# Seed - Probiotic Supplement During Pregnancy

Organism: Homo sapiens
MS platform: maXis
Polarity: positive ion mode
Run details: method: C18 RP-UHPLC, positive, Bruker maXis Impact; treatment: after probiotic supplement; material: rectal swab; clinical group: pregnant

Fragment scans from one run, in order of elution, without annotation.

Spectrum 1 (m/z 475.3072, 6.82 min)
<peak_mz>473.3454 475.3058</peak_mz>
<height>100 69</height>

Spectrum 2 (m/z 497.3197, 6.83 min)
<peak_mz>89.0603 102.0661 133.0857 379.1691 397.1730 415.1818 433.1972 473.2934 493.7789 494.3140 494.8191 495.8163 497.3191</peak_mz>
<height>2 1 2 1 2 1 1 1 1 3 2 1 100</height>

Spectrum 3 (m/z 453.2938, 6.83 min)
<peak_mz>89.0604 133.0866 189.0447 251.0799 277.0943 385.1818 450.2873 450.7860 451.2927 453.2930</peak_mz>
<height>2 2 1 1 1 2 6 4 2 100</height>

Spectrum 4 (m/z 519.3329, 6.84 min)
<peak_mz>89.0602 133.0866 395.1355 516.3265 517.3705 519.3329</peak_mz>
<height>2 1 1 2 48 100</height>

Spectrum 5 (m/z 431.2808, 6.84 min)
<peak_mz>428.2682 429.3190 431.2794</peak_mz>
<height>2 100 40</height>

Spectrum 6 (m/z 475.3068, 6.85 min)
<peak_mz>89.0602 472.2968 472.8026 473.3446 475.3063</peak_mz>
<height>2 3 1 54 100</height>

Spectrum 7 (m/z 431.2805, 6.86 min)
<peak_mz>133.0852 428.2690 428.7768 429.3195 431.2795</peak_mz>
<height>3 4 5 100 75</height>

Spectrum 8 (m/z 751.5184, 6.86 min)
<peak_mz>751.5184</peak_mz>
<height>100</height>

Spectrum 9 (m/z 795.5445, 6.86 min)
<peak_mz>795.5447</peak_mz>
<height>100</height>

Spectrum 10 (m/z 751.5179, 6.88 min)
<peak_mz>751.5180</peak_mz>
<height>100</height>

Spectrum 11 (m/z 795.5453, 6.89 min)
<peak_mz>795.5447</peak_mz>
<height>100</height>

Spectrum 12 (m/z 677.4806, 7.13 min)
<peak_mz>184.0751 325.1989 337.1027 338.1053 365.1341 674.4606 675.3903 675.4533 677.4810</peak_mz>
<height>1 1 1 1 2 1 1 1 100</height>

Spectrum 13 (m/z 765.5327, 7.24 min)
<peak_mz>476.1323 762.4962 765.5322</peak_mz>
<height>1 2 100</height>

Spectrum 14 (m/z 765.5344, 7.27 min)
<peak_mz>762.5483 763.4593 763.5234 765.5332</peak_mz>
<height>2 2 2 100</height>

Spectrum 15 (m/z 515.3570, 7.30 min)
<peak_mz>123.1173 477.3336 511.3410 512.3431 512.8361 513.3644 515.3552</peak_mz>
<height>6 4 4 10 4 12 100</height>

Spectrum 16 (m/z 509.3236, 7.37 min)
<peak_mz>89.0593 255.2327 491.3102 507.3142 509.3258</peak_mz>
<height>5 4 7 25 100</height>

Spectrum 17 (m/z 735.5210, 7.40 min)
<peak_mz>615.4188 616.4244 689.3377 733.4263 733.5102 735.5186</peak_mz>
<height>11 5 4 3 3 100</height>

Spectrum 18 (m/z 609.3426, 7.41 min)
<peak_mz>607.3235 609.3392</peak_mz>
<height>27 100</height>

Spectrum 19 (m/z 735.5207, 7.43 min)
<peak_mz>735.5223</peak_mz>
<height>100</height>

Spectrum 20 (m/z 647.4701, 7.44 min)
<peak_mz>337.1078 645.4449 647.4691</peak_mz>
<height>8 5 100</height>

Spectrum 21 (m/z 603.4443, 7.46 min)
<peak_mz>601.3809 603.4434</peak_mz>
<height>2 100</height>

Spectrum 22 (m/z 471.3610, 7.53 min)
<peak_mz>177.1635 383.3361 384.3287 425.3383 453.3367 454.3412 455.3479 469.3421 471.3651</peak_mz>
<height>3 6 5 5 16 4 4 5 100</height>

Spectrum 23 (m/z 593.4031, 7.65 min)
<peak_mz>411.3632 412.3647 591.3929 593.4029</peak_mz>
<height>18 7 4 100</height>

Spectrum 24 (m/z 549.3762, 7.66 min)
<peak_mz>547.3618 549.3775</peak_mz>
<height>5 100</height>

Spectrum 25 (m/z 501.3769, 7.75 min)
<peak_mz>499.3639 501.3754</peak_mz>
<height>4 100</height>

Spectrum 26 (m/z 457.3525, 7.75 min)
<peak_mz>422.3482 439.3249 457.3509</peak_mz>
<height>3 4 100</height>

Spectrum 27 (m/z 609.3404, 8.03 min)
<peak_mz>163.1125 283.2670 606.3919 606.9020 607.3217 607.3958 607.4219 609.3391</peak_mz>
<height>3 3 18 10 41 5 6 100</height>

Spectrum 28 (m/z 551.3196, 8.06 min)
<peak_mz>331.2127 449.2468 452.2666 477.2425 495.2559 519.3135 549.2988 549.3721 551.3174</peak_mz>
<height>4 17 4 24 6 4 10 7 100</height>

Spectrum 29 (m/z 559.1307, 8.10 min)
<peak_mz>559.1315 559.3770</peak_mz>
<height>100 3</height>

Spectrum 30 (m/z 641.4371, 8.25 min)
<peak_mz>184.8894 311.2951 639.4448 641.4365</peak_mz>
<height>7 6 5 100</height>

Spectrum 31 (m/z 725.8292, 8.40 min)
<peak_mz>337.1058 365.1341 554.3770 725.8298</peak_mz>
<height>9 6 5 100</height>

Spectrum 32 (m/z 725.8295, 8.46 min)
<peak_mz>409.2864 723.4528 725.8275</peak_mz>
<height>4 3 100</height>

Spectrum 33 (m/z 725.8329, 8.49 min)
<peak_mz>725.1636 725.3989 725.4975 725.8304 725.9811 726.1663</peak_mz>
<height>4 3 85 100 3 77</height>

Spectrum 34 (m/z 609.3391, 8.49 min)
<peak_mz>607.3303 607.4449 609.3409</peak_mz>
<height>57 5 100</height>

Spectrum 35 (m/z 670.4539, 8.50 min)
<peak_mz>669.9581 670.4562</peak_mz>
<height>5 100</height>

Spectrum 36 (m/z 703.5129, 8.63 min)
<peak_mz>115.0742 117.0910 175.1365 184.0744 184.8879 185.0783 349.1799 365.1396 699.9739 700.4819 701.5250 703.5208</peak_mz>
<height>8 14 4 100 7 7 7 7 14 6 9 5</height>

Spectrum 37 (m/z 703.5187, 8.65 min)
<peak_mz>86.0948 87.0455 117.0905 125.0005 175.1342 184.0742 185.0773 365.1342 699.9736 700.4814 700.9774 701.5093</peak_mz>
<height>4 5 5 4 5 100 4 9 16 15 7 9</height>

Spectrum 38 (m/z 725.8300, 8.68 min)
<peak_mz>117.0898 380.2639 542.5011 723.4564 725.8307</peak_mz>
<height>1 1 2 2 100</height>

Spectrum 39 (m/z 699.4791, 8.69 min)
<peak_mz>175.1333 184.0737 233.1761 313.1969 699.4785</peak_mz>
<height>4 71 6 5 100</height>

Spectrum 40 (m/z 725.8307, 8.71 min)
<peak_mz>337.1089 542.4922 666.4819 667.4885 725.8295</peak_mz>
<height>1 2 2 1 100</height>
